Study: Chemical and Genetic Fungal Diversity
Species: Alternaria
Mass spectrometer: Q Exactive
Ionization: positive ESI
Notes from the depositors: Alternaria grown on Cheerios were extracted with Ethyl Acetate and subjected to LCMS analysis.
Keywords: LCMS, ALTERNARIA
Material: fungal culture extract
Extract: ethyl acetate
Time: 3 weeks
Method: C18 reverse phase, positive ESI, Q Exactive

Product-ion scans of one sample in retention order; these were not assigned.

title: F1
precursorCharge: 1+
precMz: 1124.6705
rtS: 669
m_z: [418.2156, 463.2009, 472.2626, 473.2683, 477.2152, 591.2997, 623.3248, 624.3279, 651.3539, 663.3563, 677.3715, 695.3818, 696.3848, 713.3945, 793.4693, 811.4821, 847.5167, 865.5270, 866.5306, 883.5371, 884.5406, 901.5512]
rel_int: [88, 153, 406, 50, 71, 58, 510, 109, 53, 134, 218, 999, 230, 57, 76, 97, 59, 329, 104, 400, 141, 50]

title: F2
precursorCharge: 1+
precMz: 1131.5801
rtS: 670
m_z: [410.1399, 412.1562, 430.1671, 440.1884, 453.1821, 465.1302, 484.2135, 485.2186, 501.2162, 502.2241, 525.2403, 607.2458, 609.2717, 697.3114, 769.3842, 841.4407, 842.4443, 869.4731, 894.4813, 912.4916, 913.4946, 1131.5786]
rel_int: [84, 350, 119, 68, 67, 114, 394, 65, 159, 277, 213, 63, 65, 134, 126, 419, 83, 136, 77, 999, 230, 559]

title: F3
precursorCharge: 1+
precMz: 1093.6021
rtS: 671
m_z: [214.1069, 364.0708, 412.1565, 412.2827, 438.1430, 448.1276, 465.1310, 467.2106, 483.2058, 484.2152, 499.2015, 607.2441, 609.2578, 662.2975, 663.3647, 664.3118, 680.3093, 825.4470, 878.4855, 879.4922, 896.4962, 897.4992]
rel_int: [580, 248, 314, 498, 719, 287, 786, 279, 206, 196, 268, 371, 438, 258, 440, 320, 619, 260, 812, 215, 999, 233]

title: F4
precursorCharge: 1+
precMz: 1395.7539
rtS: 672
m_z: [236.0887, 380.2185, 412.1560, 430.1676, 434.2659, 484.2124, 501.2173, 502.2240, 524.2067, 525.2423, 697.3126, 769.3849, 841.4428, 895.4083, 912.4913, 935.4766, 936.4678, 951.4592, 952.4697, 966.4625, 967.4650, 1395.7526]
rel_int: [149, 159, 197, 62, 68, 219, 61, 157, 95, 118, 72, 92, 97, 61, 103, 131, 104, 103, 59, 711, 262, 999]

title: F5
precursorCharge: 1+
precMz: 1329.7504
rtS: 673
m_z: [412.1559, 440.2028, 484.2132, 495.2650, 496.2682, 497.2710, 501.2161, 502.2235, 525.2398, 552.3321, 553.3327, 608.3925, 665.4582, 697.3123, 769.3849, 841.4408, 842.4453, 869.4713, 894.4821, 900.4557, 912.4915, 913.4949]
rel_int: [277, 126, 340, 146, 219, 156, 208, 253, 203, 112, 96, 117, 111, 142, 107, 419, 100, 119, 123, 169, 999, 287]

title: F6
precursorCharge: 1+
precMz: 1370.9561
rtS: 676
m_z: [383.1397, 439.2021, 440.2056, 495.2647, 496.2682, 497.2719, 551.3276, 552.3307, 607.3896, 608.3930, 663.4516, 664.4551, 665.4579, 708.5092]
rel_int: [129, 422, 113, 999, 310, 41, 570, 193, 465, 183, 668, 290, 51, 76]

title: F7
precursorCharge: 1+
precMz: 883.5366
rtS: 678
m_z: [81.0697, 95.0852, 400.2058, 402.2204, 412.1557, 418.2151, 433.1890, 454.2534, 472.2632, 473.2649, 522.2311, 526.3062, 579.2949, 593.3194, 649.3411, 651.3600, 739.4232, 740.4185, 811.4836, 812.4710, 865.5202, 883.5369]
rel_int: [39, 46, 159, 50, 51, 242, 51, 170, 819, 105, 41, 43, 182, 52, 48, 96, 192, 48, 442, 126, 51, 999]

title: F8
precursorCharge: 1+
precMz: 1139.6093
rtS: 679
m_z: [408.0612, 412.1589, 422.0753, 430.1693, 465.1316, 470.1969, 479.1469, 484.2126, 487.2010, 501.2170, 607.2455, 621.2618, 622.2371, 635.2742, 639.2744, 678.2896, 710.3192, 724.3373, 827.4226, 880.4669, 898.4749, 912.4879]
rel_int: [337, 401, 542, 427, 620, 260, 372, 465, 422, 726, 999, 651, 232, 255, 275, 300, 668, 492, 254, 588, 814, 282]

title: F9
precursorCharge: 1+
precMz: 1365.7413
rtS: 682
m_z: [236.0891, 398.1408, 412.1568, 470.1985, 484.2131, 485.2177, 488.2111, 501.2157, 502.2248, 525.2426, 701.4072, 702.4104, 703.4064, 827.4286, 841.4418, 898.4782, 913.4973, 914.4808, 935.4659, 936.4542, 937.4687, 1365.7461]
rel_int: [44, 43, 80, 46, 93, 40, 35, 49, 96, 57, 187, 258, 81, 52, 42, 52, 36, 40, 47, 71, 46, 999]

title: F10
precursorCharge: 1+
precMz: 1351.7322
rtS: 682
m_z: [236.0889, 380.2186, 412.1561, 484.2129, 502.2234, 525.2410, 685.4324, 686.4359, 687.4391, 688.4424, 702.2906, 727.4625, 728.4664, 769.3837, 841.4402, 905.4330, 912.4904, 923.4431, 935.4814, 936.4838, 952.4838, 1351.7294]
rel_int: [88, 100, 93, 109, 72, 59, 206, 600, 623, 280, 60, 60, 58, 47, 76, 71, 54, 68, 283, 89, 54, 999]

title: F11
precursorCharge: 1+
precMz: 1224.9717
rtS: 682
m_z: [282.2781, 306.2784, 307.2841, 324.2886, 383.1400, 439.2019, 495.2651, 496.2680, 551.3265, 552.3292, 607.3893, 608.3967, 663.4510, 664.4554]
rel_int: [72, 999, 93, 339, 144, 302, 587, 88, 252, 44, 226, 52, 193, 45]

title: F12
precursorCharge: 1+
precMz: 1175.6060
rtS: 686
m_z: [176.0314, 232.0938, 236.0888, 380.2185, 412.1558, 430.1666, 434.2649, 484.2131, 501.2163, 502.2236, 524.2052, 525.2407, 769.3817, 841.4405, 891.4545, 912.4915, 913.4937, 934.4736, 935.4797, 966.4985, 967.5010, 1175.6058]
rel_int: [268, 452, 263, 245, 331, 122, 105, 353, 105, 217, 122, 149, 105, 208, 126, 451, 137, 200, 235, 892, 296, 999]
